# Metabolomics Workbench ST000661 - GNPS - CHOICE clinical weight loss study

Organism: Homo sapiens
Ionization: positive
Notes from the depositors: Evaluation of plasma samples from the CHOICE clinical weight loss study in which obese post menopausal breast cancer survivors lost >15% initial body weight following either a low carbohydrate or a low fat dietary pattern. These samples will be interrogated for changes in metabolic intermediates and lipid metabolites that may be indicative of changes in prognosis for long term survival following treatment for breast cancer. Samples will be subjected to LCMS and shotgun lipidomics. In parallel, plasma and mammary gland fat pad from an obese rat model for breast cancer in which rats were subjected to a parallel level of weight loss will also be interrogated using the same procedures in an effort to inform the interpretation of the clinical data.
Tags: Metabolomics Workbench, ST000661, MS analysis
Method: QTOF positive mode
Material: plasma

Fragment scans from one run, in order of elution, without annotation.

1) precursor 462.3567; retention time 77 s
119.0862 <0.065>
131.0871 <0.068>
135.0820 <0.138>
149.1004 <0.109>
163.1449 <0.341>
187.1556 <0.081>
197.1586 <0.083>
205.1558 <0.212>
217.1581 <0.044>
221.1540 <0.396>
223.1708 <0.888>
257.1867 <0.190>
341.0211 <0.137>
344.1679 <0.165>
383.9658 <0.058>
391.3089 <0.352>
399.3611 <0.178>
403.2261 <0.238>
409.3103 <0.240>
427.3166 <0.363>
445.3291 <1.000>
460.7681 <0.064>

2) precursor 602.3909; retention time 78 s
104.1074 <0.039>
184.0724 <0.146>
526.3294 <0.087>
544.3394 <1.000>
602.3906 <0.061>

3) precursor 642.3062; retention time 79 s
104.1088 <0.055>
343.1968 <0.136>
343.2237 <0.013>
479.1843 <0.053>
523.2091 <0.029>
526.2615 <0.076>
526.2912 <0.017>
582.2852 <0.339>
582.3174 <0.033>
642.3057 <1.000>

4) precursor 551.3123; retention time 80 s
86.0983 <0.018>
104.1098 <0.073>
184.0726 <0.108>
186.0759 <0.052>
316.9475 <0.034>
343.1914 <0.024>
355.2216 <0.024>
455.1911 <0.122>
479.1627 <0.028>
479.1864 <0.063>
502.3227 <0.071>
521.7657 <0.044>
521.7882 <0.044>
526.3254 <0.085>
549.5578 <0.030>
551.3108 <1.000>

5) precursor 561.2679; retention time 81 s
104.1086 <0.051>
165.0302 <0.145>
175.0129 <0.036>
339.0409 <0.161>
395.1004 <0.349>
451.1643 <1.000>
502.2250 <0.327>
544.2074 <0.171>

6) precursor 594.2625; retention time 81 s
86.0987 <0.028>
104.1087 <0.127>
146.9846 <0.124>
411.2606 <0.062>
455.1923 <0.098>
489.2350 <0.034>
502.2552 <0.077>
502.2712 <0.017>
506.7417 <0.026>
535.2380 <0.449>
535.2561 <0.197>
558.2882 <0.159>
558.3342 <0.018>
576.2580 <0.018>
594.2657 <1.000>

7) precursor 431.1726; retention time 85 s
57.0722 <0.012>
116.9675 <0.091>
147.1181 <0.041>
149.0474 <0.010>
159.0812 <0.014>
195.0367 <0.222>
205.0379 <0.019>
215.1411 <0.010>
215.1509 <0.012>
223.0543 <0.087>
237.0822 <0.323>
241.0683 <0.025>
243.0222 <0.064>
271.2029 <0.036>
279.1125 <0.065>
297.1231 <0.023>
319.0484 <0.074>
335.1739 <0.029>
335.1820 <0.048>
375.1165 <0.198>
431.1779 <1.000>

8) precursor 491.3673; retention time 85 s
159.0817 <0.078>
195.0354 <0.043>
223.0511 <0.035>
259.2065 <0.050>
279.1091 <0.078>
318.0458 <0.083>
319.0516 <0.055>
319.0692 <0.055>
375.1091 <0.359>
375.3329 <0.090>
425.1636 <0.096>
431.1778 <1.000>
473.3658 <0.067>
491.3656 <0.446>

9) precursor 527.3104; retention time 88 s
59.0651 <0.016>
59.0745 <0.012>
104.1084 <0.119>
120.9874 <0.017>
184.0718 <0.104>
217.0148 <0.012>
219.1768 <0.051>
240.0977 <0.049>
337.2717 <0.029>
338.2835 <0.146>
425.1488 <0.016>
426.1586 <0.235>
467.1711 <0.034>
467.1915 <0.086>
468.2731 <0.069>
497.7766 <0.089>
497.8049 <0.089>
499.2159 <0.071>
502.3409 <0.071>
520.3417 <0.054>
527.3125 <1.000>

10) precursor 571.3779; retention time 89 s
86.0981 <0.047>
104.1089 <0.197>
105.1127 <0.071>
184.0728 <1.000>
185.0757 <0.166>
185.0912 <0.047>
317.1763 <0.177>
420.1894 <0.057>
467.1893 <0.040>
478.2569 <0.040>
511.2028 <0.610>
511.2579 <0.063>
530.3200 <0.092>
535.2857 <0.075>
553.2504 <0.044>
553.3502 <0.477>
553.3947 <0.054>
569.5569 <0.202>

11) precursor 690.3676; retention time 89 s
184.0735 <0.399>
478.3334 <0.051>
496.3385 <1.000>
690.3670 <0.266>

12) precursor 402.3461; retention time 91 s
85.0285 <0.078>
86.0339 <0.026>
95.0879 <0.005>
184.0687 <0.021>
208.1268 <0.022>
240.1002 <0.032>
283.1606 <0.026>
295.1897 <0.009>
301.2084 <0.129>
342.1017 <0.014>
343.2776 <0.067>
381.7689 <0.030>
402.3476 <1.000>

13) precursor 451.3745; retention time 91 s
59.0624 <0.245>
59.0749 <0.157>
67.0590 <0.134>
195.0335 <0.228>
217.0182 <0.120>
317.1685 <0.073>
397.2990 <0.163>
400.7338 <0.164>
415.3184 <0.417>
415.3544 <1.000>
433.3611 <0.912>
434.1576 <0.256>

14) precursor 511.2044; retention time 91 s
146.8747 <0.053>
148.8839 <0.050>
232.9857 <0.199>
317.1809 <0.465>
451.1206 <0.044>
475.3675 <0.045>
511.2068 <1.000>

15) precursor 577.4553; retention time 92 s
59.0660 <0.082>
104.1104 <0.044>
185.0892 <0.078>
279.1448 <0.108>
355.2163 <0.108>
429.3025 <0.119>
460.2498 <0.123>
517.3454 <0.564>
519.3319 <0.310>
559.1508 <0.034>
559.3652 <1.000>

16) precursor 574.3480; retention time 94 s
125.0009 <0.035>
184.0730 <0.615>
262.0499 <0.022>
471.1701 <0.027>
574.3470 <1.000>

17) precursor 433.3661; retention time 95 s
116.9732 <0.645>
195.0364 <1.000>
377.0835 <0.232>

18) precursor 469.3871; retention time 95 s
83.0852 <0.033>
85.0308 <0.046>
135.1191 <0.036>
147.1183 <0.051>
187.1512 <0.072>
211.1682 <0.041>
233.2221 <0.033>
243.2087 <0.039>
245.2285 <0.034>
263.2349 <0.054>
277.2641 <0.036>
281.2494 <0.039>
291.2315 <0.264>
309.2487 <0.093>
313.2894 <0.038>
327.2758 <0.035>
331.2628 <0.045>
331.3316 <0.055>
349.3428 <0.072>
367.3543 <0.160>
391.3572 <0.136>
397.3468 <0.122>
405.3708 <0.088>
415.3554 <0.905>
415.3941 <0.033>
433.3669 <1.000>
451.3760 <0.172>
469.3921 <0.935>

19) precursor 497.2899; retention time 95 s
86.0984 <0.047>
104.1083 <0.226>
105.1120 <0.074>
125.0002 <0.082>
184.0734 <1.000>
185.0758 <0.294>
314.2757 <0.044>
478.3270 <0.051>
479.3320 <0.404>
495.7766 <0.050>

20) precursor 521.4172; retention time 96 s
55.0641 <0.028>
86.0996 <0.035>
101.0596 <0.071>
104.1062 <0.118>
121.1024 <0.067>
124.9991 <0.077>
169.1012 <0.024>
184.0726 <0.354>
184.0890 <0.070>
185.0747 <0.216>
245.2241 <0.029>
263.2392 <0.061>
279.2512 <0.031>
343.2718 <0.087>
363.2927 <0.036>
391.3418 <0.056>
405.1163 <0.095>
405.3761 <0.057>
457.3998 <0.030>
461.1771 <0.078>
461.1891 <0.061>
461.2473 <0.121>
462.2503 <0.348>
467.3766 <0.061>
503.3506 <0.053>
503.4017 <0.190>
503.4138 <0.158>
521.4203 <1.000>

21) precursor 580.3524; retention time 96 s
104.1080 <0.022>
125.0014 <0.015>
184.0737 <0.454>
464.2682 <0.034>
464.2837 <0.041>
520.2916 <0.031>
522.3547 <0.373>
522.3864 <0.018>
580.3583 <1.000>

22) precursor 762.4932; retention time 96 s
104.1073 <0.162>
184.0727 <0.100>
509.2486 <0.055>
526.3323 <0.225>
568.3284 <0.117>
744.4346 <0.267>
762.4953 <1.000>

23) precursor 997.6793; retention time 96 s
104.1082 <0.007>
184.0734 <0.012>
443.2750 <0.024>
478.3292 <0.024>
496.3361 <0.155>
502.3456 <0.097>
510.3478 <0.006>
763.5044 <0.011>
991.6669 <0.120>
994.5522 <0.013>
997.6767 <1.000>

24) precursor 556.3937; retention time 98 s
104.1091 <0.094>
184.0741 <0.156>
185.0726 <0.031>
186.0786 <0.063>
323.9683 <0.033>
343.2609 <0.102>
361.2777 <0.052>
389.3091 <0.036>
391.3606 <0.053>
393.3692 <0.036>
405.3835 <0.046>
415.2767 <0.127>
479.3361 <0.045>
480.3335 <0.075>
485.3936 <0.061>
497.3431 <0.203>
498.3458 <1.000>
503.4076 <0.230>
521.3915 <0.031>
521.4214 <0.460>
521.4590 <0.031>
521.9116 <0.042>
522.2420 <0.031>
526.3065 <0.242>
539.4323 <0.181>
556.3909 <0.085>

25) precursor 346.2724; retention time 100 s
70.0674 <0.021>
95.0918 <0.022>
99.0944 <0.054>
99.1020 <0.015>
112.0974 <0.016>
115.1256 <0.166>
117.0755 <0.042>
119.0878 <0.025>
129.0660 <0.026>
138.9883 <0.054>
141.1009 <0.036>
154.0309 <0.029>
157.1001 <0.048>
168.0071 <0.066>
170.0239 <0.030>
172.9913 <0.030>
187.1425 <0.053>
194.0262 <0.053>
212.0329 <0.022>
214.0630 <0.056>
242.0101 <0.060>
284.0215 <0.207>
285.1748 <0.039>
286.1702 <0.065>
302.0277 <0.416>
328.0108 <0.028>
329.2535 <0.070>
346.2728 <1.000>

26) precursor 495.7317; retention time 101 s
104.1070 <0.112>
124.9986 <0.035>
184.0727 <1.000>
258.1054 <0.030>
313.2731 <0.123>
431.3912 <0.060>
435.3861 <0.040>
441.3723 <0.096>
459.3801 <0.221>
477.3922 <0.239>
478.3272 <0.564>

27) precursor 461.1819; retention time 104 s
147.1184 <0.090>
215.1395 <0.035>
223.0498 <0.193>
241.0650 <0.042>
243.1844 <0.073>
245.0054 <0.074>
271.2074 <0.033>
279.1150 <0.067>
281.2045 <0.023>
321.0236 <0.135>
335.1775 <0.142>
349.0615 <0.072>
377.0898 <0.180>
400.9839 <0.081>
405.1177 <0.162>
433.1535 <0.728>
461.1861 <1.000>

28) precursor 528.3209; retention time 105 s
86.0984 <0.042>
104.1082 <0.236>
161.0188 <0.045>
232.9827 <0.049>
289.2729 <0.036>
339.2903 <0.088>
425.2620 <0.085>
427.0158 <0.052>
457.2030 <0.043>
469.2881 <0.954>
478.3347 <0.083>
487.2095 <0.186>
498.7803 <0.061>
504.3478 <0.113>
510.3015 <0.051>
526.6897 <0.035>
528.3229 <1.000>

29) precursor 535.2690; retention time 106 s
59.0638 <1.000>
59.0906 <0.054>
86.0954 <0.037>
104.1091 <0.041>
105.1092 <0.082>
162.9484 <0.051>
195.0378 <0.105>
229.0030 <0.030>
229.0211 <0.046>
232.9808 <0.107>
339.2384 <0.037>
339.2553 <0.056>
375.0802 <0.039>
414.9520 <0.143>
414.9676 <0.041>
415.1279 <0.061>
428.0861 <0.062>
435.1614 <0.189>
475.2131 <0.219>
475.2320 <0.131>
475.3061 <0.066>
476.2231 <0.680>
477.2162 <0.088>
517.3928 <0.069>
517.4200 <0.091>

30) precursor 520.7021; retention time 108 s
86.1021 <0.144>
104.1091 <0.317>
125.0014 <0.087>
184.0731 <1.000>
461.2526 <0.417>
466.4126 <0.335>
484.3889 <0.640>
502.3266 <0.348>
502.3364 <0.261>
502.4046 <0.348>

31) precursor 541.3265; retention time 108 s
86.0951 <0.016>
104.1090 <0.128>
125.0013 <0.086>
162.9535 <0.015>
166.0681 <0.020>
184.0744 <0.347>
185.0947 <0.011>
192.9644 <0.011>
265.2469 <0.019>
321.2089 <0.112>
339.2857 <0.065>
457.2042 <0.083>
504.3445 <0.147>
511.8090 <0.044>
539.6172 <0.036>
541.3307 <1.000>

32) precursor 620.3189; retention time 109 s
104.1081 <0.044>
162.9485 <0.017>
184.0728 <0.046>
282.0510 <0.005>
321.2101 <0.046>
401.1799 <0.007>
426.3505 <0.007>
445.2037 <0.033>
457.1973 <0.049>
501.2297 <0.034>
504.2754 <0.077>
504.3196 <0.014>
544.3363 <0.011>
560.2000 <0.008>
560.2214 <0.018>
560.3002 <0.142>
618.4239 <0.008>
620.3220 <1.000>

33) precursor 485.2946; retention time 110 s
261.1113 <0.634>
263.1400 <1.000>
275.1313 <0.186>
339.2868 <0.619>
343.2059 <0.208>

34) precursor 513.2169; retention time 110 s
146.8738 <0.039>
148.8883 <0.037>
184.0719 <0.028>
232.9835 <0.229>
250.9850 <0.125>
319.1971 <0.171>
337.2093 <0.025>
453.1411 <0.065>
457.1527 <0.719>
513.2203 <1.000>

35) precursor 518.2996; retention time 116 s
104.1067 <0.148>
146.9799 <0.176>
459.2191 <0.233>
459.2440 <1.000>
477.1928 <0.928>

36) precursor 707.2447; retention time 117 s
146.8721 <0.021>
217.0159 <0.060>
232.9794 <0.022>
324.9084 <0.071>
427.0102 <0.684>
445.0236 <0.078>
457.1507 <0.508>
513.2148 <0.423>
707.2499 <1.000>

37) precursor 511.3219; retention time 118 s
86.0976 <0.050>
104.1086 <0.197>
105.1113 <0.059>
125.0005 <0.063>
184.0739 <1.000>
185.0766 <0.270>
328.2928 <0.052>
493.3485 <0.405>
509.7485 <0.040>

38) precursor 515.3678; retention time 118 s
104.1086 <0.063>
104.1228 <0.072>
105.1126 <0.072>
124.9968 <0.157>
162.9491 <0.089>
167.0714 <0.045>
184.0744 <0.642>
185.0780 <0.373>
195.0354 <0.098>
328.2967 <0.063>
455.1204 <0.037>
456.2872 <0.281>
457.2761 <0.150>
458.1618 <0.225>
459.1573 <0.281>
515.3674 <1.000>

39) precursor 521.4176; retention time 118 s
83.0486 <0.167>
86.0956 <0.114>
104.1087 <0.450>
177.1307 <0.098>
184.0730 <0.199>
185.0766 <0.033>
195.0393 <0.068>
213.0544 <0.107>
240.0936 <0.076>
259.0150 <0.799>
319.2331 <0.087>
319.2621 <0.131>
319.6794 <0.175>
327.2821 <0.177>
349.1917 <0.137>
401.1995 <0.563>
409.1245 <0.198>
461.2115 <0.908>
465.1774 <0.713>
476.2924 <0.107>
477.2056 <0.160>
477.2287 <0.107>
485.4031 <0.566>
492.3504 <0.663>
503.4092 <1.000>
510.3532 <0.276>

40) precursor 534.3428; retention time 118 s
104.1102 <0.028>
105.1140 <0.016>
329.2925 <0.022>
329.3085 <0.031>
474.2631 <0.107>
474.2915 <0.022>
475.2266 <0.016>
475.2705 <0.369>
499.3726 <0.012>
517.3992 <0.012>
532.6726 <0.016>
534.3435 <1.000>

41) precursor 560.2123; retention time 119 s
104.1099 <0.038>
161.9942 <0.127>
165.0332 <0.120>
290.0786 <0.117>
308.0875 <0.195>
354.0529 <0.336>
501.2383 <0.112>
504.1504 <0.168>
543.2073 <0.058>
560.2185 <1.000>

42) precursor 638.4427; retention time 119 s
104.1107 <0.018>
184.0741 <0.339>
548.3185 <0.047>
580.3508 <0.014>
582.1953 <0.093>
594.3137 <0.021>
638.4409 <1.000>

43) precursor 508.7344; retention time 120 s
104.1077 <0.641>
124.9995 <0.230>
184.0707 <0.323>
184.0794 <1.000>
491.3792 <0.547>

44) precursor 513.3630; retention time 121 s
86.1005 <0.023>
104.1076 <0.068>
105.1126 <0.049>
125.0011 <0.083>
146.8759 <0.024>
166.0665 <0.030>
184.0736 <0.434>
185.0791 <0.121>
186.0787 <0.103>
187.0877 <0.013>
232.9837 <0.127>
251.0183 <0.016>
319.1932 <0.206>
327.2945 <0.018>
433.2752 <0.051>
436.2886 <0.021>
457.1505 <0.292>
492.3516 <0.080>
495.3476 <0.029>
495.3677 <0.044>
510.3484 <0.022>
513.3657 <1.000>

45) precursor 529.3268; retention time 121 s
86.0981 <0.019>
86.1077 <0.009>
104.1084 <0.162>
136.9300 <0.030>
162.9466 <0.037>
162.9513 <0.020>
184.0752 <0.041>
217.0226 <0.030>
236.9871 <0.063>
296.0630 <0.026>
309.2118 <0.081>
316.9704 <0.009>
327.2881 <0.065>
427.0233 <0.042>
433.2033 <0.032>
433.2693 <0.053>
445.2035 <0.104>
470.2625 <0.055>
473.1238 <0.089>
492.3391 <0.298>
499.7769 <0.051>
499.7975 <0.201>
529.3306 <1.000>

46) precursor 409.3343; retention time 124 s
57.0731 <0.056>
116.9693 <0.071>
149.0976 <0.046>
151.0728 <0.071>
165.0891 <0.092>
177.0904 <0.099>
177.1292 <0.050>
179.1038 <0.071>
191.1095 <0.054>
195.0371 <0.330>
215.0002 <0.132>
215.1524 <0.050>
217.0159 <0.060>
217.0268 <0.050>
219.1447 <0.064>
233.1488 <0.043>
265.1725 <0.051>
293.2141 <0.069>
307.1946 <0.128>
308.1974 <0.352>
308.2191 <0.055>
308.2360 <0.055>
335.1633 <0.057>
373.3090 <0.108>
390.9815 <0.098>
391.3215 <0.092>
391.3608 <0.080>
409.3304 <1.000>

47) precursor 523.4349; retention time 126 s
104.1087 <0.069>
145.0961 <0.024>
153.1230 <0.032>
184.0738 <0.305>
185.0760 <0.080>
195.0343 <0.055>
245.2312 <0.041>
321.0288 <0.059>
403.2069 <0.039>
450.1458 <0.028>
463.2002 <0.056>
469.3840 <0.172>
469.4150 <0.170>
487.4131 <0.149>
505.3425 <0.181>
505.4209 <0.573>
505.4608 <0.064>
523.4356 <1.000>

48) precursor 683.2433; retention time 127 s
116.9691 <0.100>
195.0364 <1.000>
683.2440 <0.683>

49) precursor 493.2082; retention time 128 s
215.1442 <0.067>
223.0524 <0.111>
271.2064 <0.090>
279.1144 <0.080>
321.0280 <0.193>
335.1767 <0.190>
377.0900 <0.458>
433.1542 <1.000>

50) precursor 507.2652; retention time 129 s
147.0209 <0.085>
148.0264 <0.031>
321.0290 <0.218>
322.0329 <0.188>
377.0914 <0.349>
378.0948 <0.650>
433.1531 <0.093>
434.1568 <0.374>
490.2196 <1.000>

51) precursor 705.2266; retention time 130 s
217.0182 <0.395>
455.1372 <0.206>
511.1981 <1.000>
705.2272 <0.912>
